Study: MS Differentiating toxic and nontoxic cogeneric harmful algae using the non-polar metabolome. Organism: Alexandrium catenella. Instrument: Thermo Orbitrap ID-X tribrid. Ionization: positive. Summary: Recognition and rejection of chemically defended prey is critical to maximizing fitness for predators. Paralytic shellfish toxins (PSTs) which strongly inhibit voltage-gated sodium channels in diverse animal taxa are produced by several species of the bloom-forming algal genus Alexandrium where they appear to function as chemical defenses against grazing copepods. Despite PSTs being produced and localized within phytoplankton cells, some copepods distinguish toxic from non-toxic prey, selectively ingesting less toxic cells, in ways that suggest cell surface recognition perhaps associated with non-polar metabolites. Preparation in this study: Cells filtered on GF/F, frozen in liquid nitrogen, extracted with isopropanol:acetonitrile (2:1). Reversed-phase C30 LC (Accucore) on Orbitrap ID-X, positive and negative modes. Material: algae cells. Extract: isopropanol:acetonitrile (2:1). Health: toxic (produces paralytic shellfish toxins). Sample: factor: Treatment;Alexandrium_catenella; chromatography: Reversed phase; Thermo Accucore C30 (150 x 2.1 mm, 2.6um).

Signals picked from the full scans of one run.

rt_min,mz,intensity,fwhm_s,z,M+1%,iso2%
3.97,952.666,2.7e6,4,1,81,22
3.97,516.462,7.6e5,4,1,34,-
3.97,471.404,5.0e5,4,1,29,-
3.97,861.510,4.3e5,5,1,62,-
3.97,923.680,4.2e5,9,1,21,-
3.97,488.431,3.9e5,4,-,-,-
3.98,798.646,5.3e5,4,1,38,-
3.98,734.541,4.9e5,6,1,56,-
3.98,564.619,4.1e5,4,1,43,-
3.99,832.585,3.3e6,5,1,57,14
3.99,752.567,1.7e6,5,1,42,12
3.99,774.549,4.2e5,4,1,41,-
4.00,799.533,1.9e6,5,1,55,14
4.00,562.504,1.0e6,4,1,38,13
4.01,470.504,2.9e6,6,1,33,8
4.01,469.484,2.6e6,5,-,-,-
4.01,871.868,2.2e6,4,1,61,18
4.01,936.991,1.7e6,4,1,65,24
4.01,941.527,1.5e6,5,1,49,22
4.01,522.597,8.1e5,4,1,43,-
4.01,1296.307,7.1e5,3,1,80,39
4.01,728.604,4.2e5,4,1,42,-
4.01,1365.966,3.9e5,4,-,-,-
4.01,447.428,3.8e6,4,1,29,4
4.01,860.588,1.6e6,4,1,64,-
4.01,498.536,1.5e6,5,1,32,12
4.01,654.509,1.3e6,4,1,49,10
4.01,625.551,9.5e5,6,1,45,9
4.01,483.500,7.0e5,5,-,-,-
4.01,882.615,6.4e5,4,1,52,-
4.01,1366.969,5.7e5,4,1,45,-
4.01,951.006,5.6e5,4,1,50,-
4.01,540.583,5.4e5,4,1,53,-
4.01,786.588,4.8e5,5,1,51,18
4.01,659.465,4.1e5,4,1,49,-
4.02,1007.873,1.4e6,3,1,55,16
4.02,815.724,1.2e6,7,1,68,15
4.02,1057.888,4.4e5,4,-,-,-
4.03,578.478,3.8e6,4,1,41,6
4.03,583.433,2.2e6,4,1,42,-
4.03,1058.892,5.4e5,3,-,-,-
4.04,809.589,3.9e6,5,1,49,18
4.04,628.494,3.8e6,5,1,39,11
4.04,754.583,2.6e6,3,1,49,11
4.04,633.449,1.6e6,4,1,45,10
4.04,744.562,1.1e6,4,1,53,-
4.04,776.565,7.5e5,3,1,34,-
4.04,808.651,5.5e5,3,1,50,-
4.05,760.557,1.2e6,4,1,39,11
4.05,908.630,9.7e5,4,1,48,13
4.05,852.635,7.0e5,5,1,50,17
4.05,749.518,5.6e5,4,1,54,-
4.06,656.525,4.4e5,4,1,44,-
4.08,1194.818,1.5e6,4,1,87,34
4.08,1222.849,6.3e5,3,1,55,37
4.08,944.718,6.1e5,4,1,67,29
4.08,654.567,4.1e5,6,1,40,-
4.09,752.604,2.3e6,4,1,51,10
4.09,817.511,1.3e6,4,1,43,10
4.09,878.566,3.8e5,5,1,48,-
4.10,839.493,5.2e5,4,1,51,-
4.10,672.552,4.6e5,4,1,40,-
4.11,588.499,2.6e6,4,1,46,10
4.11,448.451,1.2e6,4,1,29,5
4.11,904.581,4.5e5,5,1,59,17
4.12,451.462,1.4e6,4,1,28,-
4.12,570.488,1.1e6,4,1,41,7
4.12,708.511,8.7e5,4,1,59,12
4.12,694.496,8.6e5,4,1,48,13
4.12,610.481,6.7e5,5,1,52,-
4.12,538.567,6.4e5,4,1,42,-
4.12,655.526,5.8e5,6,1,34,-
4.12,676.491,5.1e5,5,1,41,-
4.12,786.573,4.4e5,6,1,45,16
4.12,921.608,4.0e5,5,1,44,-
4.12,552.583,3.9e5,4,1,29,-
4.12,731.536,1.1e6,6,1,47,15
4.12,579.509,5.1e5,5,-,-,-
4.12,687.498,4.7e5,4,1,56,-
4.12,1395.971,4.6e5,4,1,108,60
4.13,680.525,7.2e5,4,1,45,-
4.14,794.578,2.4e6,4,-,-,-
4.14,780.562,1.6e6,3,1,60,19
4.14,799.533,9.3e5,5,1,33,-
4.14,1130.820,7.3e5,4,1,75,28
4.14,725.454,4.8e5,6,1,66,19
4.15,838.571,1.9e6,5,1,46,-
4.15,566.478,1.4e6,6,1,39,10
4.15,949.568,5.9e5,4,1,57,23
4.16,778.547,9.1e5,3,1,57,-
4.17,800.528,1.7e6,4,1,48,14
4.17,814.619,9.4e5,4,1,41,12
4.17,864.586,7.5e5,5,1,52,-
4.17,754.631,5.1e5,6,1,53,-
4.18,689.508,4.5e6,6,1,44,10
4.18,790.538,2.3e6,4,1,49,12
4.18,712.583,2.1e6,5,1,44,-
4.18,684.552,1.0e6,6,1,38,11
4.18,891.563,4.8e5,4,1,55,-
4.19,930.645,1.7e6,4,1,67,24
4.19,667.526,1.1e6,6,1,40,10
4.19,764.625,5.2e5,4,1,42,-
4.20,1000.724,1.8e6,4,1,65,28
4.20,958.677,1.2e6,4,1,68,26
4.20,1014.739,1.1e6,4,1,78,27
4.20,935.601,7.0e5,4,1,59,28
4.21,425.447,4.0e6,4,1,27,-
4.21,512.551,1.8e6,4,1,35,8
4.21,526.567,1.1e6,4,1,34,8
4.21,820.594,7.1e5,4,1,52,-
4.22,764.544,1.4e6,5,1,40,14
4.22,788.565,1.3e6,4,1,44,16
4.22,628.494,5.1e5,6,1,41,9
4.22,748.573,4.5e5,5,1,54,10
4.23,1134.839,5.4e5,4,1,57,34
4.23,934.646,5.3e5,4,1,59,-
4.24,630.509,8.6e5,6,1,43,-
4.25,518.478,1.1e6,4,1,34,-
4.25,451.462,4.3e5,5,-,-,-
4.26,609.449,2.8e6,5,1,42,9
4.26,802.619,1.3e6,4,1,61,20
4.26,784.630,1.2e6,4,1,46,25
4.26,714.588,8.4e5,5,1,44,12
4.27,1094.844,2.5e6,5,1,76,30
4.27,436.342,1.2e6,28,-,-,-
4.27,632.525,7.2e5,4,1,50,-
4.27,1271.940,6.6e5,4,1,96,50
4.27,416.373,4.3e5,25,-,-,-
4.27,587.467,4.2e5,4,1,47,-
4.27,663.498,4.0e5,4,1,46,-
4.28,775.533,2.4e6,4,1,51,13
4.28,707.536,8.2e5,4,1,63,15
4.28,701.454,5.8e5,5,1,49,14
4.28,1347.971,4.8e5,4,1,97,47
4.28,798.609,4.7e5,3,1,43,-
4.28,638.608,4.6e5,4,1,42,-
4.29,554.478,6.8e5,6,1,44,-
4.30,690.507,6.7e5,4,1,53,-
4.30,405.213,5.6e5,52,-,-,-
4.31,602.514,1.9e6,6,1,35,-
4.31,810.573,1.4e6,4,1,48,12
4.31,768.635,9.9e5,4,1,48,16
4.31,827.599,8.0e5,4,1,55,15
4.31,584.504,6.5e5,5,1,39,-
4.31,832.555,4.5e5,4,1,57,16
4.31,832.593,4.1e5,4,2,108,-
4.32,413.266,7.5e5,13,-,-,-
4.32,624.496,5.8e5,5,1,43,14
4.34,1260.767,6.3e5,8,-,-,-
4.35,668.619,8.4e5,4,1,42,11
4.35,704.604,4.0e5,4,1,42,-
4.36,720.599,4.2e5,4,1,32,92
4.36,478.389,1.5e6,19,1,35,-
4.36,828.635,4.1e5,4,-,-,-
4.37,841.577,4.7e5,6,2,104,-
4.37,935.553,4.4e5,5,1,59,18
4.37,439.462,3.9e5,6,1,17,-
4.38,1261.771,4.7e5,9,-,-,-
4.38,772.571,3.9e5,3,-,-,-
4.39,757.552,2.8e6,6,1,44,11
4.39,1448.003,1.9e6,4,1,105,63
4.39,713.514,1.3e6,4,1,40,14
4.39,800.588,1.0e6,5,1,46,13
4.39,706.541,8.1e5,4,1,42,-
4.39,803.483,7.2e5,4,1,61,21
4.39,814.635,6.7e5,5,1,71,25
4.39,772.587,4.9e5,5,1,70,-
4.39,695.503,4.7e5,4,1,54,-
4.40,385.274,1.3e6,4,1,27,-
4.40,492.405,8.1e5,19,1,36,-
4.40,800.619,7.2e5,5,1,60,-
4.40,894.682,6.3e5,4,1,54,-
4.40,1443.047,4.1e5,2,1,97,-
4.41,792.590,1.5e6,4,1,53,11
4.41,573.507,1.5e6,2,-,-,-
4.41,751.470,1.4e6,7,1,54,14
4.41,1297.955,1.2e6,5,1,108,47
4.42,592.650,2.0e6,4,1,46,8
4.42,563.467,9.4e5,6,1,42,-
4.42,932.661,7.5e5,4,1,75,-
4.42,545.456,7.5e5,6,1,54,-
4.42,1002.739,6.8e5,4,1,73,28
4.42,691.635,3.9e5,3,1,34,-
4.43,608.525,9.7e5,6,1,29,-
4.43,1325.003,6.5e5,6,1,91,45
4.43,677.619,6.1e5,3,1,39,-
4.43,635.572,5.3e5,3,1,44,-
4.43,540.535,4.2e5,8,1,46,-
4.44,1106.823,7.3e5,4,1,71,31
4.45,569.435,1.5e6,4,1,42,9
4.46,1147.908,1.2e6,4,1,81,30
4.46,656.540,4.7e5,4,1,48,-
4.46,1180.021,4.5e5,4,1,104,39
4.47,749.533,1.3e6,4,1,49,-
4.47,369.352,1.2e6,6,1,30,-
4.47,494.566,8.1e5,4,1,26,-
4.47,1174.956,7.3e5,4,1,74,-
4.47,612.496,4.1e6,5,1,39,6
4.47,603.535,2.7e6,5,1,43,10
4.47,825.549,2.6e6,3,1,55,20
4.47,771.573,1.8e6,4,1,47,24
4.47,577.519,1.6e6,5,1,43,9
4.47,692.559,8.2e5,3,1,43,-
4.48,775.549,2.4e6,5,1,42,10
4.48,797.530,2.3e6,4,1,46,15
4.48,788.589,1.0e6,5,1,48,14
4.48,771.515,9.6e5,4,1,53,19
4.48,338.342,4.2e5,12,-,-,-
4.49,800.604,2.5e6,5,1,56,18
4.49,1098.715,2.2e6,6,1,74,27
4.49,851.564,2.2e6,3,1,57,15
4.49,656.525,1.4e6,3,1,49,38
4.49,1009.745,4.6e5,4,1,64,-
4.49,819.512,4.4e5,4,1,55,-
4.50,590.476,1.1e6,3,1,42,-
4.50,1099.675,5.9e5,6,1,63,-
4.50,634.561,5.4e5,4,-,-,-
4.50,615.507,4.7e5,5,-,-,-
4.51,668.525,9.2e5,4,1,41,-
4.51,657.520,9.2e5,8,1,57,-
4.51,596.475,8.2e5,2,1,33,-
4.51,1195.909,3.8e5,4,1,80,-
4.52,1221.924,2.2e6,6,1,95,42
4.52,651.439,2.2e6,7,1,39,13
4.52,569.456,7.9e5,4,1,51,-
4.52,587.467,6.7e5,4,1,41,-
4.52,725.518,5.1e5,5,-,-,-
4.52,823.589,4.1e5,6,2,74,-
4.53,385.274,6.9e5,4,1,25,-
4.53,173.448,5.6e5,8,-,-,-
4.54,285.242,4.2e6,4,1,18,-
4.54,595.472,2.9e6,6,1,43,9
4.54,850.617,2.2e6,4,1,64,22
4.54,1060.802,8.4e5,6,1,85,19
4.54,311.237,5.8e5,6,-,-,-
4.55,720.562,2.1e6,4,1,42,-
4.55,682.541,7.5e5,4,1,63,-
4.55,750.586,5.4e5,4,1,45,-
4.55,313.274,5.2e5,6,-,-,-
4.55,173.449,4.7e5,6,-,-,-
4.55,864.586,4.0e5,4,-,-,-
4.56,1248.943,4.3e6,7,1,42,-
4.56,391.284,2.3e6,44,1,28,-
4.56,660.547,7.4e5,8,1,21,-
4.56,854.650,5.0e5,6,1,55,-
4.56,691.523,4.6e5,5,-,-,-
4.56,1072.307,3.9e5,4,1,86,75
4.57,660.577,9.8e5,3,1,45,-
4.57,703.452,6.4e5,8,1,39,-
4.57,1242.984,5.0e5,7,1,119,83
4.57,674.516,4.7e5,6,1,44,-
4.58,430.381,4.0e5,6,-,-,-
4.58,921.574,4.0e5,6,1,76,-
4.59,371.316,9.3e5,46,-,-,-
4.59,666.542,4.1e5,5,1,45,-
4.59,659.544,3.2e6,8,-,-,-
4.59,756.598,2.2e6,5,1,57,17
4.59,610.184,2.1e6,4,1,30,29
4.59,649.515,2.0e6,5,1,40,9
4.59,511.556,6.9e5,7,1,38,-
4.59,1364.008,6.0e5,4,1,89,43
4.60,593.525,1.6e6,5,1,37,-
4.60,339.289,9.7e5,5,1,29,-
4.60,736.620,9.0e5,6,1,56,14
4.60,671.497,8.0e5,5,1,34,-
4.60,780.635,5.4e5,6,1,53,-
4.61,774.609,9.0e5,3,1,63,14
4.61,667.598,5.1e5,6,1,37,-
4.61,1135.644,3.9e5,6,-,-,-
4.62,754.619,2.5e6,5,1,49,12
4.62,694.573,1.0e6,6,1,39,-
4.62,906.702,8.7e5,4,1,34,-
4.62,905.698,6.8e5,4,-,-,-
4.62,638.583,6.3e5,6,1,47,-
4.63,656.525,3.8e6,6,1,47,-
4.63,615.507,6.8e5,6,1,54,-
4.63,680.630,5.6e5,4,1,49,-
4.63,750.636,4.7e5,6,-,-,-
4.63,474.452,4.3e5,4,-,-,-
4.64,661.480,1.1e6,6,1,46,12
4.64,1134.640,4.8e5,5,-,-,-
4.65,756.556,2.2e6,5,1,55,12
4.65,772.593,1.4e6,6,1,47,-
4.65,797.589,1.2e6,4,1,44,15
4.65,761.512,6.6e5,4,1,48,10
4.65,784.588,5.2e5,5,1,58,-
4.65,684.556,4.8e5,6,-,-,-
4.66,806.614,6.1e5,4,1,46,15
4.68,450.467,2.1e6,5,1,34,6
4.68,737.512,1.9e6,5,1,53,17
4.68,760.588,1.5e6,4,1,52,17
4.68,692.638,7.6e5,2,1,20,-
4.68,537.572,5.5e5,4,1,40,-
4.68,790.656,3.9e5,6,1,52,16
4.70,550.629,2.9e6,5,1,41,9
4.70,649.588,2.0e6,4,1,53,14
4.70,648.567,4.7e5,4,1,38,-
4.70,691.635,1.7e6,4,1,51,9
4.70,762.573,1.3e6,5,1,44,-
4.70,705.651,1.1e6,4,1,47,12
4.70,1230.035,8.9e5,3,1,87,40
4.70,1208.052,7.1e5,3,1,86,35
4.70,413.266,7.0e5,11,-,-,-
4.71,1138.956,2.0e6,3,1,70,29
4.72,535.433,3.4e6,4,1,33,-
4.72,1047.877,2.6e6,4,1,76,24
4.72,530.478,6.8e5,4,1,39,9
4.72,1028.755,6.5e5,7,1,65,23
4.73,1054.653,4.1e6,7,1,76,28
4.73,958.677,7.0e5,5,1,58,20
4.73,705.518,5.5e5,4,2,91,-
4.73,1057.000,4.9e5,4,1,70,33
4.74,987.904,1.2e6,3,1,67,21
4.74,780.576,5.1e5,5,-,-,-
4.74,1042.771,4.2e5,6,1,86,35
4.74,1076.635,3.8e5,8,1,74,-
4.75,788.588,9.8e5,6,1,53,16
4.75,556.605,9.2e5,2,-,-,-
4.75,843.755,8.8e5,4,1,56,-
4.75,476.463,8.5e5,3,-,-,-
4.75,511.531,4.9e5,4,1,27,-
4.75,590.535,4.3e5,4,1,50,-
4.77,497.515,1.3e6,4,1,31,6
4.77,526.567,1.2e6,4,1,38,-
4.77,993.053,1.2e6,3,1,63,29
4.77,880.666,7.4e5,6,1,76,21
4.77,927.930,6.1e5,4,1,49,-
4.77,568.614,5.3e5,4,1,41,-
4.77,1007.069,4.8e5,3,1,57,21
4.78,475.460,2.8e6,4,-,-,-
4.78,498.536,2.5e6,5,1,34,7
4.78,772.593,6.6e5,5,1,57,15
4.78,814.604,6.5e5,6,1,45,-
4.78,806.591,6.2e5,7,1,63,-
4.78,936.662,5.3e5,5,1,48,-
4.79,606.509,3.4e6,5,1,44,10
4.79,687.496,2.3e6,4,1,46,11
4.79,611.465,1.7e6,4,1,45,11
4.79,710.572,8.7e5,4,1,51,13
4.79,1063.935,6.8e5,3,1,62,26
4.81,566.598,8.5e5,4,1,56,-
4.81,1203.029,7.7e5,3,1,71,-
4.81,616.551,6.4e5,4,1,38,-
4.82,1583.145,1.1e6,4,1,110,57
4.82,580.614,6.6e5,4,-,-,-
4.82,1137.906,4.4e5,3,1,85,-
4.82,1344.987,4.3e5,3,1,97,-
4.82,1273.911,1.1e6,4,1,81,23
4.82,637.480,8.1e5,8,-,-,-
4.82,1349.943,6.0e5,3,1,120,-
4.82,924.692,4.0e5,3,1,64,-
4.83,686.439,4.1e6,7,-,-,-
4.83,479.494,3.8e6,5,1,35,6
4.83,1141.940,2.2e6,4,1,70,38
4.83,1417.019,1.8e6,5,1,33,-
4.83,722.527,1.4e6,7,-,-,-
4.83,792.606,1.0e6,6,1,49,-
4.83,706.496,7.7e5,4,-,-,-
4.83,768.587,5.9e5,7,-,-,-
4.83,791.549,4.3e5,9,-,-,-
4.83,607.391,4.2e5,4,-,-,-
4.83,1268.956,3.9e5,5,1,118,-
4.84,736.543,4.4e6,8,1,58,17
4.84,1294.971,1.6e6,4,1,98,45
4.84,615.498,5.5e5,3,1,48,-
4.84,1384.974,5.3e5,4,1,89,-
4.85,694.496,4.8e5,7,-,-,-
4.85,1363.856,3.8e5,4,1,67,-
4.86,1398.989,1.9e6,5,1,104,46
4.86,1369.938,1.4e6,5,-,-,-
4.86,721.507,1.1e6,7,1,41,-
4.86,1357.946,4.2e5,4,-,-,-
4.87,1299.927,2.1e6,6,1,85,40
4.87,1431.034,1.1e6,5,-,-,-
4.87,723.531,7.6e5,6,-,-,-
4.87,1325.900,7.3e5,4,1,119,59
4.87,173.449,5.9e5,8,-,-,-
4.87,1963.375,4.6e5,4,-,-,-
4.87,906.682,4.2e5,3,1,72,-
4.87,701.410,3.9e5,7,-,-,-
4.88,707.491,3.3e6,7,-,-,-
4.88,173.448,5.6e5,7,-,-,-
4.88,607.541,4.8e5,6,1,40,-
4.88,808.630,4.5e5,3,1,39,-
4.88,1070.757,4.3e5,6,-,-,-
4.89,1075.713,4.1e5,4,1,73,-
4.89,638.484,4.1e5,8,-,-,-
4.90,687.442,9.6e5,8,-,-,-
4.90,758.572,7.9e5,4,1,43,-
4.90,965.670,5.2e5,12,-,-,-
4.90,722.510,5.0e5,3,-,-,-
4.93,1162.870,1.1e6,3,1,72,26
4.93,964.666,7.8e5,14,-,-,-
4.93,969.621,4.1e5,12,-,-,-
4.95,984.692,6.4e5,4,1,77,25
4.95,1068.786,4.6e5,5,1,76,42
4.96,870.682,2.1e6,4,1,56,16
4.96,582.509,1.2e6,6,1,34,6
4.96,1054.771,6.3e5,4,1,75,30
4.97,786.609,1.8e6,5,1,54,12
